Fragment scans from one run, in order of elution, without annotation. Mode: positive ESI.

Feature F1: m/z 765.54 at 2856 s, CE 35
307.28   33,
335.41   44,
336.30   25,
337.35   24,
421.17   21,
462.45   21,
475.34   78,
487.17   20,
497.30   22,
567.47   173,
568.39   49,
585.41   999,
586.42   389,
623.43   101,
624.41   98,
666.10   35,
719.03   85,
729.32   129,
730.45   35,
747.29   47

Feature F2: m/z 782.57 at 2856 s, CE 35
243.07   251,
317.16   234,
319.41   237,
336.92   221,
337.54   210,
423.14   221,
479.22   234,
500.27   665,
501.63   354,
504.35   791,
520.41   298,
553.46   326,
555.52   261,
571.51   631,
585.57   330,
587.20   303,
588.88   255,
589.55   999,
599.49   232,
642.31   311,
643.29   313,
761.53   301

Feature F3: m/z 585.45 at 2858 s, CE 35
213.20   44,
241.31   49,
309.40   43,
333.31   56,
337.34   54,
341.36   47,
355.34   45,
381.30   47,
383.35   53,
461.31   94,
473.44   44,
475.43   215,
487.34   81,
489.30   52,
493.38   479,
501.31   92,
503.28   54,
511.47   242,
515.40   93,
529.39   73,
549.39   88,
567.41   999

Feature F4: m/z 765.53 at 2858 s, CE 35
307.49   26,
309.21   27,
335.14   56,
337.51   25,
445.52   25,
475.44   39,
476.47   55,
493.42   35,
499.42   26,
503.24   43,
511.32   39,
567.45   130,
568.48   97,
585.40   999,
586.46   472,
623.50   124,
624.37   157,
719.33   31,
729.17   61,
730.36   100,
746.99   29,
749.91   24

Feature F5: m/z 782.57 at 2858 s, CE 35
289.27   282,
307.16   339,
335.38   541,
337.40   538,
419.76   433,
451.04   442,
469.28   772,
491.55   224,
493.27   325,
497.64   229,
499.79   379,
500.43   723,
502.49   401,
518.53   281,
519.57   322,
520.27   225,
522.42   361,
526.52   196,
571.34   999,
586.63   215,
588.57   225,
746.59   289

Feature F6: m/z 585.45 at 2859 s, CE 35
307.23   54,
309.36   51,
327.22   50,
335.36   53,
337.42   58,
361.25   44,
377.32   51,
381.46   47,
395.42   52,
405.52   46,
423.33   44,
461.40   71,
475.35   254,
487.30   60,
489.33   52,
493.30   529,
501.33   86,
511.29   200,
515.38   70,
529.40   74,
549.34   75,
567.45   999

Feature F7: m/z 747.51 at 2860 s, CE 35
219.36   31,
224.68   38,
335.19   55,
387.38   30,
405.21   48,
461.30   31,
469.38   34,
513.41   48,
519.44   36,
538.44   31,
567.43   80,
569.80   31,
585.29   999,
606.47   36,
627.37   40,
633.12   37,
651.64   40,
669.17   59,
693.45   228,
711.43   215,
729.29   453,
730.36   86

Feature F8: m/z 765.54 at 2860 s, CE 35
307.30   50,
309.31   24,
333.18   27,
335.36   67,
337.47   26,
405.35   30,
487.05   28,
493.31   25,
494.41   47,
501.48   32,
502.46   24,
515.15   34,
540.39   31,
567.43   98,
568.43   30,
585.39   999,
586.54   303,
623.27   63,
624.51   123,
729.31   96,
730.24   53,
747.16   25

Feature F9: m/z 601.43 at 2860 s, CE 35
189.14   46,
195.17   46,
203.20   48,
207.29   65,
209.31   71,
221.15   285,
222.73   36,
237.08   39,
287.29   51,
300.48   36,
301.37   58,
367.18   41,
375.24   59,
377.36   38,
393.37   72,
421.31   44,
425.46   44,
491.27   220,
509.32   409,
545.30   40,
565.31   159,
583.33   999

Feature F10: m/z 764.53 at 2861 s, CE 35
305.19   21,
307.31   48,
309.28   24,
335.25   72,
463.16   23,
475.27   23,
493.34   34,
501.31   27,
511.52   46,
515.22   23,
567.44   187,
585.36   999,
623.51   127,
729.28   83

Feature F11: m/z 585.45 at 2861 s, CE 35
215.33   41,
333.25   57,
335.31   65,
337.22   49,
351.38   43,
381.31   46,
395.38   62,
429.32   43,
433.33   42,
447.33   53,
461.34   97,
473.37   52,
475.37   212,
487.41   72,
489.27   70,
493.47   478,
501.45   81,
511.44   278,
515.32   54,
529.41   57,
549.28   65,
567.35   999

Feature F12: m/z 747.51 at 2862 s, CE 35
231.12   52,
351.54   45,
409.19   42,
461.31   48,
473.26   44,
479.40   65,
517.31   55,
529.24   54,
554.70   53,
567.49   56,
569.45   51,
583.49   47,
585.39   999,
609.48   96,
619.48   42,
635.46   41,
651.34   89,
675.38   137,
693.53   192,
710.91   70,
711.59   202,
729.21   339

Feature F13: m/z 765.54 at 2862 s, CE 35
305.30   20,
307.34   26,
335.16   73,
493.47   32,
553.33   26,
567.41   133,
568.45   21,
585.32   999,
586.40   315,
623.40   95,
624.34   63,
655.56   29,
693.57   20,
712.53   22,
729.28   76,
730.07   24,
746.85   49

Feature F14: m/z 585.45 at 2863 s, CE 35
213.39   39,
309.20   57,
323.17   42,
333.26   40,
335.22   86,
337.25   40,
355.33   58,
369.28   48,
393.26   39,
395.25   58,
447.33   42,
463.50   39,
475.41   204,
487.39   57,
489.28   48,
493.47   520,
501.38   67,
511.47   245,
515.25   80,
529.41   78,
549.30   53,
567.37   999

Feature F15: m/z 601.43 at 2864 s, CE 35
203.34   41,
207.12   55,
209.17   46,
211.20   38,
221.16   245,
287.27   38,
300.27   43,
301.28   64,
357.23   37,
367.37   45,
375.31   53,
393.28   128,
403.24   43,
421.48   43,
435.25   37,
491.39   227,
509.34   374,
527.25   74,
545.41   52,
547.41   38,
565.39   156,
583.37   999

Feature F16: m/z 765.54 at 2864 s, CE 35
255.22   23,
307.40   24,
313.07   24,
335.27   46,
462.08   22,
487.48   53,
489.26   48,
493.55   27,
515.48   33,
529.64   36,
567.45   115,
568.39   62,
585.35   999,
586.40   378,
609.42   24,
623.39   88,
624.43   51,
728.73   32,
729.43   44,
730.27   36,
747.39   29

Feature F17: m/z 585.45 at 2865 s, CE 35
227.33   43,
299.33   42,
307.38   59,
309.40   51,
313.34   41,
335.35   81,
337.44   50,
369.42   49,
391.47   42,
395.38   79,
409.32   41,
461.36   50,
473.43   49,
475.43   242,
487.41   79,
493.41   480,
501.45   78,
511.36   211,
515.35   74,
529.29   89,
549.51   81,
567.34   999

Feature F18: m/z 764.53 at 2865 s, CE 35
307.39   25,
335.35   56,
337.29   21,
475.23   29,
493.47   30,
567.36   190,
585.42   999,
623.34   64,
729.13   97,
745.59   20

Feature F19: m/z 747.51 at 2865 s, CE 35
251.34   38,
287.10   37,
307.26   105,
331.33   43,
443.26   39,
469.02   47,
479.21   59,
497.23   52,
567.55   51,
583.35   74,
585.48   999,
602.44   38,
609.58   36,
627.45   71,
651.57   59,
669.30   53,
675.52   95,
681.43   36,
693.26   203,
711.27   201,
728.73   65,
729.46   285

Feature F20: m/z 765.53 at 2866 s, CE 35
234.10   29,
257.28   23,
283.42   36,
307.21   42,
335.28   45,
391.78   34,
475.19   30,
511.01   25,
515.32   33,
567.39   110,
585.35   999,
586.44   256,
623.39   134,
624.38   157,
729.24   50,
730.22   98,
747.02   29

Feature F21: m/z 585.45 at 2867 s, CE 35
227.27   46,
307.36   49,
309.39   47,
333.29   43,
335.40   67,
337.35   57,
383.36   50,
395.31   45,
409.32   61,
437.27   52,
461.38   86,
473.31   48,
475.42   225,
487.39   69,
489.32   47,
493.41   445,
501.41   97,
511.32   204,
515.32   89,
529.47   72,
549.47   75,
567.41   999

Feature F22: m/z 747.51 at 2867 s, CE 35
257.08   44,
307.29   28,
341.17   29,
423.26   28,
451.11   43,
475.42   29,
515.54   47,
541.59   38,
567.47   38,
583.52   51,
585.48   999,
609.47   52,
627.33   41,
639.47   60,
651.50   45,
669.29   89,
675.64   53,
693.35   142,
711.41   180,
728.75   149,
729.45   393,
730.18   28

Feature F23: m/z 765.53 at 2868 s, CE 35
243.26   24,
305.26   24,
307.24   37,
308.62   31,
333.23   37,
335.29   93,
395.76   23,
445.22   22,
461.53   39,
469.09   24,
475.48   22,
493.45   23,
567.42   124,
568.37   63,
585.37   999,
586.44   292,
623.35   159,
624.29   119,
719.14   39,
729.63   25,
746.54   39,
747.72   53

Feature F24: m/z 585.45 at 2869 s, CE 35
307.35   43,
309.23   52,
333.31   41,
335.33   65,
337.20   68,
381.33   48,
395.42   47,
409.26   39,
419.29   45,
447.44   48,
461.32   84,
473.48   58,
475.36   178,
487.37   70,
489.30   60,
493.34   467,
501.34   88,
511.46   202,
515.44   49,
529.47   57,
549.45   56,
567.42   999

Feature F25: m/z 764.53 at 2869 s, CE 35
307.30   29,
335.37   54,
461.42   22,
475.43   24,
493.37   29,
567.38   135,
585.40   999,
595.34   27,
623.39   85,
729.32   100,
745.70   20

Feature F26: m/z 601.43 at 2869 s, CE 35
203.26   60,
207.27   45,
221.15   257,
235.22   56,
237.32   44,
239.32   42,
283.37   42,
286.30   37,
287.31   52,
293.31   42,
301.33   64,
375.24   42,
377.28   43,
385.37   55,
391.46   39,
393.41   149,
399.49   41,
425.29   45,
491.43   189,
509.33   437,
565.40   149,
583.31   999

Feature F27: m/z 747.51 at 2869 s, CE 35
369.41   28,
405.20   29,
407.18   29,
461.32   44,
479.11   24,
545.67   24,
567.30   38,
583.53   75,
585.39   999,
595.37   35,
606.57   47,
609.55   36,
627.39   36,
637.59   32,
651.64   51,
665.63   35,
669.29   34,
675.59   73,
693.41   145,
711.35   135,
728.80   99,
729.48   316

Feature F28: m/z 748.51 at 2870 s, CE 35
213.25   55,
247.29   55,
323.20   83,
404.22   52,
405.50   62,
462.22   96,
494.34   57,
550.68   51,
556.43   80,
568.45   80,
584.49   101,
585.69   270,
586.53   999,
598.39   53,
640.58   60,
652.41   52,
664.69   52,
670.42   175,
676.20   72,
694.39   152,
712.44   373,
730.24   608

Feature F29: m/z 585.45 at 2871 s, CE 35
309.15   53,
311.27   49,
335.32   76,
337.27   90,
369.42   49,
377.34   57,
395.25   64,
423.27   47,
461.38   60,
473.32   68,
475.35   307,
487.40   68,
489.30   48,
493.42   502,
501.25   66,
511.39   274,
529.42   108,
531.38   49,
539.39   57,
543.29   47,
549.34   76,
567.39   999

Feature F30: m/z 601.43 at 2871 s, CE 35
203.20   46,
209.27   51,
221.28   220,
235.11   38,
237.39   33,
253.16   32,
286.89   69,
299.11   32,
300.20   57,
301.22   62,
375.20   70,
377.33   42,
391.35   37,
393.16   130,
407.25   32,
435.38   33,
491.28   241,
509.38   409,
526.94   33,
545.42   36,
565.42   142,
583.33   999

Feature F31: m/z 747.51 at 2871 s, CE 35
263.46   35,
271.35   28,
341.30   50,
405.29   28,
433.30   72,
443.23   31,
451.27   27,
461.14   37,
479.42   42,
551.39   33,
567.41   49,
585.38   999,
595.47   34,
597.30   38,
637.42   39,
651.43   43,
669.22   42,
675.40   112,
693.37   101,
711.47   171,
728.66   53,
729.30   477

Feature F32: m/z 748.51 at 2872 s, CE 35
290.35   35,
323.17   35,
335.41   44,
497.35   62,
529.86   45,
568.49   37,
585.37   314,
586.50   999,
596.73   37,
600.51   66,
607.43   49,
610.78   47,
628.26   52,
658.63   61,
664.24   34,
670.69   83,
676.39   74,
680.26   34,
694.20   155,
712.43   230,
727.77   42,
730.14   209

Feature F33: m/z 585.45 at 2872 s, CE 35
309.22   59,
315.23   62,
333.26   48,
335.27   65,
337.26   57,
339.25   50,
383.33   53,
423.42   44,
429.31   45,
443.37   48,
461.26   88,
473.40   72,
475.50   210,
489.45   53,
493.43   546,
501.37   84,
511.32   223,
515.42   74,
529.44   117,
539.36   55,
549.37   65,
567.39   999

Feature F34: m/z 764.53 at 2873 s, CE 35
307.36   42,
335.22   36,
337.33   22,
475.27   41,
493.24   41,
497.18   22,
501.39   22,
503.38   26,
515.47   20,
567.41   146,
585.37   999,
623.48   83,
729.31   120

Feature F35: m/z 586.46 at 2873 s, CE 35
310.21   59,
356.49   57,
388.57   42,
396.49   68,
462.29   57,
474.32   47,
475.51   61,
476.35   115,
484.42   52,
488.51   75,
490.32   50,
493.36   119,
494.42   437,
502.39   43,
511.88   55,
512.51   167,
516.30   70,
530.32   72,
532.50   49,
550.32   44,
567.49   177,
568.43   999

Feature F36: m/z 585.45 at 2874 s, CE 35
227.29   66,
309.35   51,
335.28   70,
337.29   61,
339.37   55,
355.30   55,
369.36   58,
395.33   64,
407.18   45,
409.38   50,
461.36   102,
475.41   310,
487.42   103,
489.31   71,
493.37   641,
501.48   83,
511.47   274,
515.33   66,
529.45   61,
543.47   49,
549.46   112,
567.48   999

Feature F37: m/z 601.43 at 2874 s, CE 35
203.33   97,
207.22   114,
209.26   95,
211.28   50,
220.61   67,
221.31   236,
235.27   45,
247.17   55,
286.24   69,
287.17   51,
301.33   53,
367.30   70,
393.27   199,
435.31   50,
453.40   43,
491.32   296,
509.29   495,
527.35   47,
545.43   65,
547.42   55,
565.38   243,
583.31   999

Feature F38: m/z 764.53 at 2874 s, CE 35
307.22   47,
335.33   60,
475.38   45,
493.39   40,
501.29   21,
567.52   153,
585.37   999,
595.35   25,
623.29   48,
728.56   22,
729.35   91,
747.05   22

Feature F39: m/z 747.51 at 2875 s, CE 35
285.33   29,
307.21   37,
335.45   45,
377.21   22,
387.37   21,
451.26   24,
461.36   27,
479.22   38,
529.30   24,
541.40   36,
567.49   60,
583.37   76,
585.48   999,
609.43   38,
627.45   37,
651.41   84,
665.58   22,
669.31   98,
675.27   90,
693.43   137,
711.50   275,
729.23   501

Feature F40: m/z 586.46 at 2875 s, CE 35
213.12   53,
309.32   72,
335.35   55,
355.33   54,
474.37   60,
475.40   156,
476.37   163,
487.44   69,
488.49   54,
493.32   369,
494.37   424,
501.32   56,
502.48   79,
511.31   129,
512.38   195,
515.32   54,
516.28   67,
529.33   51,
530.38   52,
550.50   107,
567.42   688,
568.48   999

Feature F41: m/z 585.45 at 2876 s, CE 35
213.29   53,
253.33   43,
327.26   57,
335.20   63,
351.37   49,
381.40   47,
395.34   55,
409.31   46,
411.41   43,
461.41   73,
473.36   51,
475.40   264,
487.36   78,
489.37   67,
493.45   545,
501.41   105,
511.40   253,
515.40   93,
529.40   104,
543.60   49,
549.46   66,
567.39   999

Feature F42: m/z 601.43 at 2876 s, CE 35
203.38   59,
209.22   80,
221.18   225,
235.25   52,
247.26   51,
263.25   35,
287.23   52,
301.15   63,
367.36   41,
375.20   55,
377.39   43,
393.20   152,
403.39   37,
421.34   48,
425.28   49,
435.24   46,
443.13   48,
491.33   248,
509.35   455,
527.33   78,
565.37   142,
583.29   999

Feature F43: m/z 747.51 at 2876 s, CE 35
307.27   33,
377.22   27,
405.18   70,
423.25   25,
443.31   31,
461.49   38,
477.31   24,
479.30   30,
493.47   37,
543.41   28,
557.38   25,
567.24   50,
585.31   999,
609.74   80,
627.38   69,
633.67   24,
651.23   34,
669.32   100,
675.36   72,
693.32   207,
711.40   211,
729.23   445

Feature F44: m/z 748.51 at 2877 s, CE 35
305.68   87,
387.27   58,
406.25   56,
461.58   43,
480.00   121,
512.48   61,
567.70   86,
568.51   44,
581.16   51,
584.31   57,
585.29   219,
586.40   999,
610.36   60,
628.57   78,
640.52   45,
652.47   46,
670.44   177,
676.58   180,
694.34   183,
712.36   332,
729.66   45,
730.40   547

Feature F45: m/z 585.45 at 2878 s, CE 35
241.13   47,
259.25   47,
309.28   49,
337.33   79,
355.35   53,
395.33   73,
409.38   46,
423.36   56,
447.42   47,
461.25   93,
469.33   47,
473.34   88,
475.42   262,
487.50   90,
489.33   49,
493.39   500,
501.46   91,
511.35   266,
515.26   71,
529.29   83,
549.41   65,
567.39   999

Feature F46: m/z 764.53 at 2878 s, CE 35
307.19   33,
335.23   81,
337.17   35,
475.37   24,
493.38   28,
567.42   143,
585.39   999,
595.45   22,
623.40   127,
729.27   124

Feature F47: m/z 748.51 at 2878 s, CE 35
296.32   28,
308.32   34,
405.71   39,
450.05   41,
451.40   33,
469.58   33,
493.42   23,
529.51   25,
568.66   25,
585.17   176,
586.39   999,
610.41   76,
624.83   24,
628.29   59,
652.32   72,
670.20   75,
676.45   38,
693.86   43,
694.46   132,
712.40   148,
730.29   381

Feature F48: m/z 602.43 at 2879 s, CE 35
207.14   46,
209.20   55,
221.22   215,
222.23   84,
235.38   36,
287.17   88,
301.31   69,
302.40   46,
367.26   35,
376.38   52,
392.58   34,
393.36   69,
394.22   94,
421.24   36,
491.33   103,
492.29   221,
509.30   178,
510.30   354,
528.47   40,
566.37   114,
583.45   365,
584.38   999

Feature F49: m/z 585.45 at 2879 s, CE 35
199.35   46,
213.27   46,
307.31   48,
309.19   53,
335.28   58,
337.33   42,
355.28   42,
369.38   43,
395.27   59,
419.28   50,
447.36   43,
461.40   78,
473.38   62,
475.32   312,
487.42   90,
493.42   505,
501.43   53,
511.42   235,
515.27   75,
529.49   59,
549.48   78,
567.45   999

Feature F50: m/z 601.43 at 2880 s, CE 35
203.27   67,
207.16   50,
209.29   65,
221.26   270,
247.25   54,
277.07   48,
286.22   36,
287.29   74,
299.39   45,
301.33   51,
313.31   39,
375.23   47,
393.26   116,
421.41   40,
425.40   42,
435.37   40,
491.37   228,
509.34   396,
527.43   56,
545.44   40,
565.43   163,
583.42   999

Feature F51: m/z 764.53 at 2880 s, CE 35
307.23   32,
333.28   28,
335.26   64,
475.49   25,
493.29   46,
511.42   28,
567.38   138,
585.39   999,
623.51   97,
711.36   21,
728.51   30,
729.34   107

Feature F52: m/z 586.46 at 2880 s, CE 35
335.26   48,
336.30   50,
356.19   49,
396.35   49,
448.34   57,
462.42   63,
474.58   56,
475.81   114,
476.49   175,
487.51   48,
488.44   85,
490.41   61,
493.47   116,
494.45   519,
501.68   52,
502.49   95,
511.62   79,
512.38   265,
516.36   127,
530.42   62,
567.92   409,
568.53   999

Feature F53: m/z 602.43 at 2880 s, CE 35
203.28   47,
207.07   63,
209.23   54,
221.20   252,
222.22   128,
237.19   40,
286.22   62,
287.30   57,
300.33   43,
301.34   64,
393.30   103,
394.24   98,
422.43   47,
436.31   45,
491.26   94,
492.44   241,
509.31   178,
510.38   425,
565.38   57,
566.35   180,
583.51   519,
584.36   999

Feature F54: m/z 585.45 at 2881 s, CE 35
213.20   58,
227.12   42,
241.32   46,
319.44   45,
335.30   54,
337.23   60,
341.34   43,
355.43   45,
381.37   51,
395.41   65,
461.30   72,
473.41   72,
475.41   281,
487.28   64,
493.42   592,
501.36   95,
511.41   214,
515.31   71,
529.43   76,
543.38   50,
549.37   83,
567.41   999

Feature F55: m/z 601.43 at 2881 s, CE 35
203.27   50,
207.30   35,
209.26   64,
221.20   223,
223.29   39,
247.22   43,
273.15   47,
285.19   45,
286.14   43,
287.35   45,
301.34   70,
357.32   55,
375.25   39,
377.30   36,
393.19   145,
421.28   34,
435.35   33,
453.36   35,
491.29   249,
509.31   417,
565.31   112,
583.32   999

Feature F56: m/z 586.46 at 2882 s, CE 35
307.19   46,
309.36   40,
336.33   45,
342.32   46,
381.41   37,
382.40   45,
462.41   62,
474.40   39,
475.42   48,
476.32   187,
487.35   41,
488.36   72,
493.55   160,
494.41   475,
502.46   67,
511.49   38,
512.40   154,
516.30   56,
530.40   74,
550.29   46,
567.41   154,
568.41   999

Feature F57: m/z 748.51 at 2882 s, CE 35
233.22   40,
307.30   70,
357.21   48,
375.42   57,
376.94   41,
452.25   56,
462.07   95,
550.19   43,
568.22   120,
585.58   312,
586.54   999,
590.45   43,
620.45   62,
628.45   52,
651.15   43,
652.59   109,
670.51   109,
676.62   76,
694.37   187,
712.39   285,
729.86   267,
730.49   578

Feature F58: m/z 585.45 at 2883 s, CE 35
213.16   62,
231.29   58,
307.29   54,
309.31   59,
335.33   71,
351.28   54,
367.29   45,
383.29   48,
393.31   48,
395.40   69,
407.32   50,
461.33   70,
473.43   56,
475.38   228,
487.49   113,
493.34   533,
501.36   92,
511.40   196,
515.32   83,
529.30   95,
549.48   89,
567.36   999

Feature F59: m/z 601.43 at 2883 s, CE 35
191.36   36,
195.11   45,
207.19   87,
209.26   53,
211.23   38,
221.17   282,
235.19   42,
286.28   58,
287.28   76,
301.30   59,
367.17   44,
375.24   64,
377.34   38,
385.40   38,
393.34   215,
421.17   70,
425.36   35,
453.45   41,
491.33   285,
509.30   413,
565.39   128,
583.33   999

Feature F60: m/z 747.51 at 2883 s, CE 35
307.38   23,
337.42   25,
405.04   63,
443.42   45,
461.50   27,
479.40   28,
489.44   25,
493.63   38,
541.55   42,
567.51   37,
583.34   32,
585.38   999,
613.53   34,
627.28   23,
651.40   92,
669.47   87,
675.37   106,
681.25   23,
693.37   138,
711.56   175,
728.91   108,
729.51   257

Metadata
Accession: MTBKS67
